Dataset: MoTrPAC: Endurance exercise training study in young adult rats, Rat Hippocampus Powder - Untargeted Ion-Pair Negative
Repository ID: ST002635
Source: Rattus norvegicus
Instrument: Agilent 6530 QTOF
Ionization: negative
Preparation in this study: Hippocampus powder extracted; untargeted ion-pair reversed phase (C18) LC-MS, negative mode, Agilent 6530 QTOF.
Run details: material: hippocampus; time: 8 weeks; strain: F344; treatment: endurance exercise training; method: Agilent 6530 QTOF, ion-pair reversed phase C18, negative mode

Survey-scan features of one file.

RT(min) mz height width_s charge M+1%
2.41 200.057 1.7e3 7 - -
2.41 701.094 1.6e3 11 - -
2.41 569.093 1.6e3 14 - -
2.41 623.133 1.6e3 14 - -
2.41 674.139 1.3e3 11 - -
2.41 699.112 1.3e3 16 - -
2.41 591.114 1.3e3 13 - -
2.41 545.048 1.2e3 7 - -
2.41 729.184 1.1e3 7 - -
2.41 588.111 1.1e3 12 - -
2.43 509.114 3.3e3 10 1 25
2.43 472.125 3.0e3 11 - -
2.43 543.052 2.8e3 10 - -
2.43 540.044 2.5e3 13 - -
2.43 585.102 1.4e3 6 - -
2.43 696.126 1.4e3 10 - -
2.43 117.929 1.3e3 29 - -
2.43 588.066 1.2e3 14 - -
2.43 592.080 1.2e3 7 - -
2.44 554.128 3.4e3 8 1 38
2.44 359.003 3.1e3 16 - -
2.44 325.985 2.1e3 9 - -
2.44 325.065 1.5e3 13 - -
2.44 560.146 1.3e3 6 - -
2.44 536.057 1.2e3 14 - -
2.44 618.058 9.1e2 10 - -
2.44 744.193 8.9e2 10 - -
2.46 401.053 2.1e3 16 - -
2.46 134.047 2.0e3 13 - -
2.46 423.034 1.9e3 14 - -
2.46 342.988 1.7e3 13 - -
2.46 494.108 1.6e3 14 - -
2.46 534.071 1.6e3 10 - -
2.46 628.043 1.4e3 29 - -
2.46 616.072 1.1e3 14 - -
2.46 459.129 1.1e3 6 - -
2.48 441.008 2.1e3 18 - -
2.48 452.084 1.9e3 25 - -
2.48 516.993 1.4e3 16 - -
2.48 581.020 1.2e3 6 - -
2.48 540.968 1.0e3 7 - -
2.48 587.033 9.1e2 5 - -
2.49 429.050 1.8e3 11 - -
2.49 483.053 1.4e3 5 - -
2.49 546.040 1.4e3 10 - -
2.49 141.016 1.1e3 11 - -
2.49 710.041 1.0e3 7 - -
2.51 505.036 2.1e3 11 - -
2.53 620.987 1.1e3 9 - -
2.54 638.968 1.3e3 12 1 41
2.54 451.981 9.9e2 14 - -
2.56 1038.932 1.4e3 43 - -
2.56 638.974 1.2e3 13 1 45
2.56 558.958 1.0e3 12 - -
2.56 516.952 9.1e2 22 - -
2.58 556.970 1.9e3 25 - -
2.58 620.996 9.3e2 9 - -
2.58 474.969 9.2e2 14 - -
2.59 463.010 1.1e3 9 - -
2.61 480.984 1.6e3 10 - -
2.61 656.944 1.1e3 12 - -
2.61 498.981 9.0e2 8 - -
2.66 217.854 9.2e2 13 - -
2.71 216.854 2.2e3 15 - -
2.76 982.006 1.5e3 20 - -
2.83 556.966 9.1e2 8 - -
3.04 598.958 1.1e3 6 - -
3.13 159.941 1.7e3 6 - -
3.14 118.925 1.1e3 23 - -
3.16 529.926 1.1e3 16 - -
3.16 580.986 9.0e2 31 - -
3.18 511.952 9.2e2 29 - -
3.21 534.921 1.1e3 8 - -
3.21 374.992 1.1e3 22 - -
3.23 516.955 1.1e3 23 - -
3.23 374.995 1.0e3 11 - -
3.24 576.940 1.1e3 27 - -
3.24 422.998 9.5e2 24 - -
3.24 574.946 9.0e2 20 - -
3.26 605.907 9.7e2 21 - -
3.33 480.984 1.2e3 19 - -
3.33 505.000 1.2e3 34 - -
3.34 234.976 1.3e3 9 - -
3.34 474.968 1.2e3 27 - -
3.36 498.983 1.2e3 15 - -
3.36 429.952 1.1e3 20 - -
3.39 201.957 1.1e3 6 - -
3.41 955.971 1.0e3 22 - -
3.44 982.019 1.2e3 15 - -
3.46 134.895 1.7e3 11 - -
3.48 558.966 1.1e3 8 - -
3.49 1079.941 1.4e3 32 - -
3.49 102.977 1.1e3 19 - -
3.53 440.028 1.3e3 5 - -
3.53 507.066 1.3e3 5 - -
3.53 639.139 1.2e3 6 - -
3.54 443.036 2.8e3 5 - -
3.54 557.137 2.0e3 5 - -
3.54 425.063 1.6e3 7 - -
3.54 589.069 1.2e3 5 - -
3.54 715.121 1.1e3 4 - -
3.54 847.198 9.4e2 4 - -
3.54 547.020 9.3e2 4 - -
3.54 465.017 9.2e2 5 - -
3.56 591.073 1.4e3 4 - -
3.56 825.218 1.4e3 7 - -
3.58 436.109 2.7e3 6 1 31
3.58 726.172 9.9e2 4 - -
3.58 117.930 9.9e2 13 - -
3.58 1080.941 9.4e2 22 - -
3.59 467.038 1.4e3 5 - -
3.59 636.074 1.3e3 7 - -
3.59 639.081 1.1e3 3 - -
3.59 538.030 9.1e2 7 - -
3.61 353.029 1.7e3 30 - -
3.61 704.188 9.3e2 11 - -
3.63 349.019 1.9e3 19 - -
3.64 202.983 1.5e3 5 - -
3.64 133.924 1.2e3 16 - -
3.64 617.099 1.2e3 14 - -
3.66 228.961 1.0e3 18 - -
3.66 329.989 9.2e2 8 - -
3.69 227.960 3.4e3 19 - -
3.69 165.960 1.5e3 11 - -
3.71 227.961 3.3e3 9 - -
3.73 98.025 1.4e3 15 - -
3.73 243.977 1.4e3 16 - -
3.73 117.928 1.0e3 6 - -
3.74 246.973 3.8e3 19 - -
3.74 478.099 1.4e3 13 - -
3.76 1067.049 9.7e2 17 - -
3.76 198.958 9.4e2 11 - -
3.78 100.934 3.7e3 18 - -
3.79 346.011 1.5e3 17 - -
3.79 181.976 1.3e3 16 - -
3.79 185.972 1.1e3 14 - -
3.79 293.100 9.8e2 7 - -
3.83 247.973 1.2e3 11 - -
3.83 213.966 9.4e2 14 - -
3.86 516.049 1.1e3 16 - -
3.88 500.080 1.1e3 7 - -
3.93 337.063 1.5e3 10 - -
3.93 522.063 9.3e2 13 - -
3.96 678.063 1.6e3 18 - -
3.97 315.081 1.9e3 28 - -
3.97 722.029 9.3e2 13 - -
3.99 537.028 1.2e3 17 - -
3.99 332.049 9.6e2 19 - -
4.01 706.061 1.2e3 13 1 73
4.02 723.031 8.9e2 18 - -
4.04 515.046 1.6e3 25 - -
4.04 718.019 1.1e3 16 - -
4.04 740.002 1.0e3 10 - -
4.04 534.019 8.9e2 18 - -
4.09 700.045 1.4e3 19 1 54
4.09 1079.939 1.1e3 19 - -
4.11 429.137 1.8e3 16 1 29
4.11 982.019 1.2e3 7 - -
4.12 451.118 1.3e3 6 - -
4.14 158.939 1.9e3 8 - -
4.14 712.227 9.4e2 9 1 64
4.16 415.122 1.3e3 9 - -
4.16 698.214 1.2e3 5 - -
4.22 144.976 1.4e3 6 - -
4.22 586.107 1.1e3 6 - -
4.24 133.924 1.4e3 9 - -
4.24 643.981 1.2e3 7 1 47
4.24 117.922 9.2e2 5 - -
4.26 436.052 3.6e3 11 1 22
4.26 100.934 3.6e3 9 - -
4.26 622.001 1.8e3 8 1 43
4.26 636.967 1.1e3 10 - -
4.27 169.955 1.5e3 8 - -
4.27 113.926 9.2e2 7 - -
4.29 125.966 3.8e3 8 - -
4.29 318.987 1.8e3 12 - -
4.29 320.987 1.7e3 12 1 24
4.29 303.015 1.5e3 8 - -
4.29 317.980 1.2e3 12 - -
4.29 88.041 1.2e3 6 - -
4.29 472.998 1.1e3 10 - -
4.31 639.973 1.0e3 11 - -
4.34 442.069 9.5e2 16 - -
4.41 365.136 1.4e3 12 - -
4.42 498.173 2.0e3 12 1 35
4.47 1037.931 2.1e3 76 - -
4.54 216.854 1.1e3 16 - -
4.61 337.026 9.2e2 13 - -
4.64 199.852 1.5e3 12 - -
4.72 1038.933 9.1e2 50 - -
4.79 159.941 1.8e3 8 - -
4.79 134.895 1.4e3 14 - -
4.89 620.138 9.0e2 16 - -
4.91 585.071 9.4e2 9 - -
4.92 569.103 3.7e3 11 1 31
4.92 429.031 1.3e3 8 - -
4.94 997.189 1.8e3 10 1 37
4.94 660.053 1.4e3 13 - -
4.94 627.017 1.2e3 19 - -
4.94 601.040 1.1e3 15 - -
4.96 603.042 1.5e3 13 - -
4.96 658.946 1.1e3 6 - -
4.96 651.106 9.5e2 11 - -
4.97 975.206 3.3e3 9 1 36
4.97 645.089 1.6e3 18 - -
4.97 1013.149 1.1e3 8 - -
4.99 217.003 1.4e3 30 - -
4.99 634.154 1.2e3 14 1 52
4.99 504.932 1.2e3 5 - -
5.01 118.925 1.7e3 30 - -
5.02 1079.942 1.6e3 75 - -
5.04 132.924 1.1e3 26 - -
5.09 425.081 1.3e3 10 - -
5.12 102.976 2.7e3 15 - -
5.14 130.945 2.2e3 12 - -
5.21 529.924 1.1e3 46 - -
5.21 511.951 9.1e2 14 - -
5.24 1051.945 1.3e3 42 - -
5.26 933.158 1.2e3 7 - -
5.27 913.095 1.5e3 9 1 31
5.27 560.994 1.1e3 12 - -
5.29 779.120 1.9e3 6 1 37
5.29 557.987 1.5e3 11 - -
5.29 558.994 9.5e2 12 - -
5.31 544.979 2.7e3 11 - -
5.31 543.022 1.5e3 9 - -
5.31 801.106 9.6e2 4 - -
5.32 333.059 2.4e3 9 - -
5.32 704.098 1.5e3 5 - -
5.32 467.035 1.4e3 11 - -
5.37 687.073 9.2e2 7 - -
5.41 135.030 2.3e3 12 - -
5.47 453.009 8.9e2 4 - -
5.49 569.065 2.3e3 4 - -
5.49 291.987 1.3e3 4 - -
5.49 201.956 1.1e3 8 - -
5.49 719.097 1.0e3 5 - -
5.50 485.034 1.3e3 5 - -
5.50 281.082 1.3e3 7 - -
5.50 536.139 1.0e3 6 - -
5.52 102.976 2.2e3 8 - -
5.59 435.959 2.5e3 7 - -
5.60 792.941 1.2e3 8 - -
5.62 210.045 3.2e3 7 - -
5.64 189.004 3.1e3 7 - -
5.64 596.943 2.7e3 11 1 42
5.64 99.010 2.2e3 7 - -
5.64 210.044 1.9e3 12 - -
5.64 112.988 1.9e3 7 - -
5.64 417.948 1.9e3 13 - -
5.64 115.004 1.7e3 8 - -
5.64 145.014 1.3e3 6 - -
5.64 89.025 1.0e3 12 - -
5.64 739.971 9.3e2 11 - -
5.65 586.097 3.9e3 8 - -
5.65 380.030 3.0e3 11 - -
5.65 266.090 2.9e3 8 - -
5.65 895.980 2.7e3 7 1 43
5.65 142.999 2.3e3 7 - -
5.65 326.111 2.0e3 11 - -
5.65 721.964 1.4e3 10 1 62
5.65 826.896 1.2e3 8 - -
5.65 690.021 1.1e3 9 1 47
5.65 1109.306 1.1e3 6 1 57
5.65 498.968 9.7e2 6 - -
5.65 111.009 9.3e2 6 - -
5.65 893.976 9.2e2 6 1 64
5.67 587.104 3.1e3 7 1 33
5.67 632.911 1.5e3 7 - -
5.67 401.953 1.5e3 8 - -
5.67 630.899 1.3e3 8 - -
5.67 117.020 1.3e3 9 - -
5.67 351.056 1.3e3 6 - -
5.67 794.959 1.1e3 10 - -
5.67 828.911 1.1e3 6 - -
5.69 723.976 2.0e3 8 - -
5.69 808.951 1.2e3 5 - -
5.70 422.927 1.4e3 11 - -
5.72 830.927 1.3e3 6 - -
5.72 563.021 1.0e3 6 - -
5.72 699.046 8.8e2 10 - -
5.74 647.138 1.8e3 7 - -
5.74 738.203 9.7e2 9 - -
5.75 645.122 1.9e3 8 1 38
5.75 471.105 9.7e2 7 - -
5.79 57.035 1.1e3 7 - -
5.80 1023.978 3.4e3 8 1 23
5.80 535.027 2.9e3 4 - -
5.80 1135.335 1.9e3 6 1 59
5.80 506.117 1.6e3 4 - -
5.80 59.015 1.4e3 18 - -
5.80 401.058 1.3e3 8 - -
5.80 780.209 1.2e3 4 - -
5.82 639.187 3.9e3 4 - -
5.82 87.009 3.7e3 8 - -
5.82 129.020 3.6e3 15 - -
5.82 102.976 2.9e3 5 - -
5.84 421.076 2.8e3 3 - -
5.84 623.125 2.6e3 4 - -
5.84 385.062 2.5e3 8 - -
5.84 367.051 2.2e3 10 - -
5.84 625.140 2.2e3 5 - -
5.85 624.012 2.4e3 4 - -
5.85 526.034 1.8e3 3 - -
5.85 737.952 1.1e3 5 - -
5.85 1130.032 1.1e3 5 - -
5.87 242.035 2.8e3 4 - -
5.87 343.019 1.5e3 3 - -
5.87 414.858 1.5e3 3 - -
5.87 590.127 1.1e3 5 - -
5.87 541.789 1.0e3 6 - -
5.87 874.674 1.0e3 4 - -
5.87 888.629 9.3e2 5 - -
5.87 778.022 8.9e2 8 - -
5.89 444.820 3.3e3 4 - -
5.89 680.044 3.0e3 6 1 22
5.89 716.137 2.2e3 5 - -
5.89 639.766 1.9e3 5 - -
5.89 542.795 1.4e3 4 - -
5.89 782.805 9.8e2 4 - -
5.89 897.979 8.9e2 16 - -
5.90 560.140 4.0e3 9 1 32
5.90 618.162 3.1e3 4 - -
5.90 684.830 2.0e3 6 - -
5.90 706.812 1.1e3 6 - -
5.90 443.815 1.1e3 5 - -
5.90 590.092 1.0e3 6 - -
5.90 196.951 9.7e2 7 - -
5.90 836.098 9.7e2 6 - -
5.92 314.906 3.3e3 15 - -
5.92 608.836 1.2e3 9 - -
5.94 820.965 3.0e3 7 - -
5.94 510.859 2.4e3 10 - -
5.94 1055.896 1.7e3 5 1 23
5.94 101.025 1.0e3 10 - -
5.95 429.058 1.4e3 9 - -
5.95 722.777 1.2e3 6 - -
5.97 216.929 1.2e3 14 - -
5.97 940.922 1.1e3 8 - -
5.97 842.950 9.3e2 8 - -
5.99 428.847 2.5e3 15 - -
5.99 388.065 1.5e3 7 - -
5.99 611.145 1.4e3 18 1 39
5.99 625.012 9.5e2 8 - -
6.00 728.795 2.7e3 13 - -
6.02 842.736 4.0e3 13 - -
6.02 858.704 1.3e3 16 - -
6.02 826.774 1.2e3 9 - -
6.04 956.679 1.8e3 15 - -
6.05 646.784 3.1e3 14 - -
6.07 532.841 4.1e3 14 - -
6.07 848.756 1.1e3 11 - -
6.09 434.863 2.6e3 13 - -
6.09 750.777 1.8e3 13 - -
6.09 962.695 1.6e3 13 - -
6.09 800.003 1.6e3 19 - -
6.09 848.750 1.1e3 11 - -
6.09 762.732 9.0e2 17 - -
6.10 864.719 2.3e3 10 - -
6.10 124.992 1.7e3 5 - -
6.10 553.139 1.5e3 4 - -
6.10 548.809 1.2e3 9 - -
6.12 882.691 9.9e2 13 - -
6.12 766.742 9.6e2 15 - -
6.14 652.799 1.6e3 10 - -
6.15 135.895 2.4e3 13 - -
6.15 456.011 1.4e3 12 1 33
6.15 137.892 9.0e2 10 - -
6.17 132.900 1.0e3 15 - -
6.19 694.895 2.5e3 6 - -
6.19 792.870 1.9e3 5 - -
6.19 906.813 1.7e3 5 - -
6.19 814.853 1.7e3 6 - -
6.19 928.798 1.1e3 7 - -
6.19 378.981 1.1e3 6 - -
6.19 485.101 9.2e2 10 - -
6.20 476.959 2.9e3 7 - -
6.20 574.935 2.5e3 6 - -
6.20 596.917 1.7e3 6 - -
6.20 688.877 1.5e3 7 - -
6.20 485.098 1.5e3 9 - -
6.20 912.830 1.4e3 9 - -
6.20 808.836 1.3e3 6 - -
6.20 1068.864 1.0e3 7 - -
6.20 954.924 9.2e2 9 - -
6.20 1026.772 9.1e2 6 - -
6.20 716.877 9.0e2 8 - -
6.22 736.988 3.5e3 8 1 23
6.22 856.948 3.3e3 12 1 30
6.22 1018.999 3.3e3 13 - -
6.22 1012.984 2.2e3 12 - -
6.22 850.930 2.1e3 5 - -
6.22 976.907 1.9e3 6 1 17
6.22 878.931 1.8e3 7 - -
6.22 970.890 1.8e3 6 - -
6.22 1132.940 1.7e3 12 - -
6.22 1090.849 1.2e3 6 - -
6.22 1074.884 1.0e3 7 - -
6.24 921.023 3.7e3 12 1 30
6.24 899.039 3.2e3 6 - -
